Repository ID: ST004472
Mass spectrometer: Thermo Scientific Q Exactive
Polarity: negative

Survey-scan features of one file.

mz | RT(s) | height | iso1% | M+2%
95.980 | 870 | 1.3e5 | - | -
162.939 | 870 | 1.3e5 | - | -
365.051 | 870 | 1.2e5 | - | -
236.918 | 870 | 8.3e4 | - | -
220.887 | 870 | 8.0e4 | - | -
154.001 | 870 | 6.0e4 | - | -
318.864 | 870 | 5.3e4 | - | -
154.940 | 870 | 4.3e4 | - | -
229.009 | 870 | 4.2e4 | - | -
189.013 | 871 | 1.4e5 | - | -
278.929 | 871 | 1.0e5 | - | -
203.028 | 871 | 8.4e4 | - | -
271.998 | 871 | 7.8e4 | - | -
106.041 | 871 | 5.8e4 | - | -
367.046 | 871 | 4.8e4 | - | -
239.039 | 873 | 8.5e4 | - | -
188.905 | 873 | 6.2e4 | - | -
220.944 | 874 | 1.5e5 | - | -
144.975 | 874 | 1.1e5 | - | -
302.947 | 874 | 1.1e5 | - | -
272.883 | 874 | 1.0e5 | - | -
256.995 | 874 | 9.1e4 | - | -
132.867 | 874 | 5.8e4 | - | -
134.865 | 874 | 5.3e4 | - | -
336.971 | 874 | 5.2e4 | - | -
158.126 | 874 | 4.3e4 | - | -
262.955 | 876 | 4.5e5 | - | -
232.979 | 876 | 2.5e5 | - | -
195.905 | 876 | 2.5e5 | - | -
101.981 | 876 | 2.4e5 | - | -
196.983 | 876 | 2.2e5 | - | -
118.927 | 876 | 2.1e5 | - | -
100.985 | 876 | 1.8e5 | - | -
283.028 | 876 | 1.5e5 | - | -
159.939 | 876 | 1.5e5 | - | -
173.957 | 876 | 1.4e5 | - | -
116.888 | 876 | 9.5e4 | - | -
162.960 | 876 | 9.4e4 | - | -
156.944 | 876 | 8.6e4 | - | -
310.935 | 876 | 7.6e4 | - | -
176.044 | 876 | 7.6e4 | - | -
368.919 | 876 | 6.2e4 | - | -
240.992 | 876 | 5.7e4 | - | -
208.020 | 876 | 4.7e4 | - | -
111.009 | 876 | 4.0e4 | - | -
344.958 | 877 | 2.6e5 | - | -
426.960 | 877 | 2.4e5 | - | -
352.945 | 877 | 2.1e5 | - | -
270.942 | 877 | 1.7e5 | - | -
140.992 | 877 | 1.6e5 | - | -
258.986 | 877 | 1.6e5 | - | -
384.951 | 877 | 9.9e4 | - | -
156.005 | 877 | 9.5e4 | - | -
466.953 | 877 | 8.8e4 | - | -
293.999 | 877 | 6.6e4 | - | -
548.956 | 877 | 5.9e4 | - | -
442.992 | 878 | 3.5e5 | - | -
434.948 | 878 | 2.1e5 | - | -
156.001 | 878 | 1.9e5 | - | -
183.013 | 878 | 1.2e5 | - | -
322.995 | 878 | 1.2e5 | - | -
235.181 | 878 | 1.1e5 | - | -
215.014 | 878 | 9.7e4 | - | -
197.993 | 878 | 8.1e4 | - | -
105.955 | 878 | 7.7e4 | - | -
198.074 | 878 | 5.8e4 | - | -
166.983 | 880 | 4.5e5 | - | -
186.038 | 880 | 4.4e5 | - | -
197.048 | 880 | 2.6e5 | - | -
516.950 | 880 | 2.0e5 | - | -
227.004 | 880 | 1.7e5 | - | -
265.074 | 880 | 1.7e5 | - | -
180.931 | 880 | 1.6e5 | - | -
225.994 | 880 | 1.2e5 | - | -
638.947 | 880 | 1.2e5 | - | -
267.090 | 880 | 1.2e5 | - | -
313.171 | 880 | 9.3e4 | - | -
141.051 | 880 | 8.5e4 | - | -
451.983 | 880 | 7.1e4 | - | -
142.966 | 880 | 6.8e4 | - | -
180.037 | 881 | 3.9e5 | - | -
201.020 | 881 | 3.3e5 | - | -
590.967 | 881 | 2.7e5 | - | -
508.963 | 881 | 1.8e5 | - | -
425.004 | 881 | 1.4e5 | - | -
155.032 | 881 | 1.3e5 | - | -
720.949 | 881 | 1.2e5 | - | -
268.041 | 881 | 1.1e5 | - | -
212.090 | 881 | 1.1e5 | - | -
494.969 | 881 | 1.1e5 | - | -
524.966 | 881 | 1.0e5 | - | -
140.978 | 881 | 8.9e4 | - | -
140.798 | 881 | 8.8e4 | - | -
649.008 | 882 | 4.6e5 | - | -
565.968 | 882 | 2.3e5 | - | -
672.969 | 882 | 2.2e5 | - | -
350.044 | 882 | 1.8e5 | - | -
447.034 | 882 | 1.3e5 | - | -
137.027 | 882 | 1.3e5 | - | -
99.037 | 882 | 1.3e5 | - | -
340.050 | 882 | 1.3e5 | - | -
282.057 | 882 | 1.3e5 | - | -
307.997 | 882 | 1.2e5 | - | -
141.063 | 882 | 8.8e4 | - | -
141.235 | 882 | 6.6e4 | - | -
130.060 | 882 | 5.5e4 | - | -
347.019 | 884 | 3.9e5 | - | -
731.011 | 884 | 3.4e5 | - | -
343.001 | 884 | 3.3e5 | - | -
598.954 | 884 | 3.2e5 | - | -
721.958 | 884 | 2.7e5 | - | -
100.010 | 884 | 2.1e5 | - | -
140.982 | 884 | 2.1e5 | - | -
647.971 | 884 | 1.9e5 | - | -
681.459 | 884 | 1.6e5 | - | -
754.972 | 884 | 1.6e5 | - | -
884.955 | 884 | 1.5e5 | - | -
258.047 | 884 | 1.5e5 | - | -
545.014 | 884 | 1.5e5 | - | -
507.007 | 884 | 1.3e5 | - | -
802.952 | 884 | 1.3e5 | - | -
136.991 | 884 | 1.2e5 | - | -
141.124 | 884 | 1.2e5 | - | -
546.474 | 884 | 6.5e4 | - | -
82.003 | 884 | 5.6e4 | - | -
676.964 | 884 | 5.5e4 | - | -
140.992 | 885 | 4.5e5 | - | -
545.972 | 885 | 3.8e5 | - | -
82.003 | 885 | 3.5e5 | - | -
740.978 | 885 | 3.4e5 | - | -
381.009 | 885 | 3.1e5 | - | -
669.478 | 885 | 3.0e5 | - | -
463.012 | 885 | 2.6e5 | - | -
504.970 | 885 | 2.5e5 | - | -
524.995 | 885 | 1.9e5 | - | -
330.999 | 885 | 1.4e5 | - | -
140.969 | 885 | 1.3e5 | - | -
135.045 | 885 | 1.2e5 | - | -
472.003 | 885 | 6.7e4 | - | -
282.975 | 885 | 4.2e4 | - | -
710.479 | 887 | 4.0e5 | - | -
128.004 | 887 | 4.0e5 | - | -
299.006 | 887 | 3.7e5 | - | -
592.027 | 887 | 3.0e5 | - | -
576.972 | 887 | 2.6e5 | - | -
813.014 | 887 | 2.0e5 | - | -
345.219 | 887 | 1.8e5 | - | -
141.047 | 887 | 1.8e5 | - | -
198.975 | 887 | 1.6e5 | - | -
181.087 | 887 | 1.4e5 | - | -
639.955 | 887 | 1.4e5 | - | -
715.980 | 887 | 1.3e5 | - | -
141.054 | 887 | 1.2e5 | - | -
918.977 | 887 | 7.5e4 | - | -
305.101 | 887 | 5.7e4 | - | -
628.476 | 888 | 2.6e5 | - | -
329.987 | 888 | 2.5e5 | - | -
688.973 | 888 | 2.0e5 | - | -
141.123 | 888 | 1.7e5 | - | -
364.978 | 888 | 1.4e5 | - | -
803.960 | 889 | 2.3e5 | - | -
606.969 | 889 | 2.1e5 | - | -
426.737 | 889 | 7.3e4 | - | -
125.993 | 889 | 6.5e4 | - | -
635.991 | 891 | 4.0e5 | - | -
833.483 | 891 | 3.3e5 | - | -
140.991 | 891 | 2.8e5 | - | -
344.810 | 891 | 1.9e5 | - | -
203.032 | 891 | 1.8e5 | - | -
836.976 | 891 | 1.8e5 | - | -
914.985 | 892 | 3.8e5 | - | -
751.481 | 892 | 3.1e5 | - | -
822.981 | 892 | 3.0e5 | - | -
511.025 | 892 | 2.7e5 | - | -
209.999 | 892 | 2.2e5 | - | -
904.983 | 892 | 2.2e5 | - | -
292.010 | 892 | 2.1e5 | - | -
375.178 | 892 | 2.0e5 | - | -
352.212 | 892 | 1.9e5 | - | -
143.075 | 892 | 1.4e5 | - | -
72.072 | 892 | 5.4e4 | - | -
860.994 | 894 | 3.7e5 | - | -
885.963 | 894 | 2.6e5 | - | -
763.963 | 894 | 2.1e5 | - | -
676.992 | 894 | 2.0e5 | - | -
390.000 | 894 | 1.9e5 | - | -
968.467 | 894 | 1.0e5 | - | -
729.975 | 894 | 8.9e4 | 110 | -
280.978 | 895 | 2.7e5 | - | -
318.068 | 895 | 2.1e5 | - | -
633.547 | 895 | 2.1e5 | - | -
908.517 | 895 | 7.5e4 | - | -
576.997 | 896 | 3.7e5 | - | -
863.006 | 896 | 2.9e5 | - | -
155.032 | 896 | 2.6e5 | - | -
915.486 | 896 | 2.6e5 | - | -
292.003 | 896 | 2.4e5 | - | -
82.003 | 896 | 2.3e5 | - | -
504.995 | 896 | 2.0e5 | - | -
892.026 | 898 | 4.5e5 | - | -
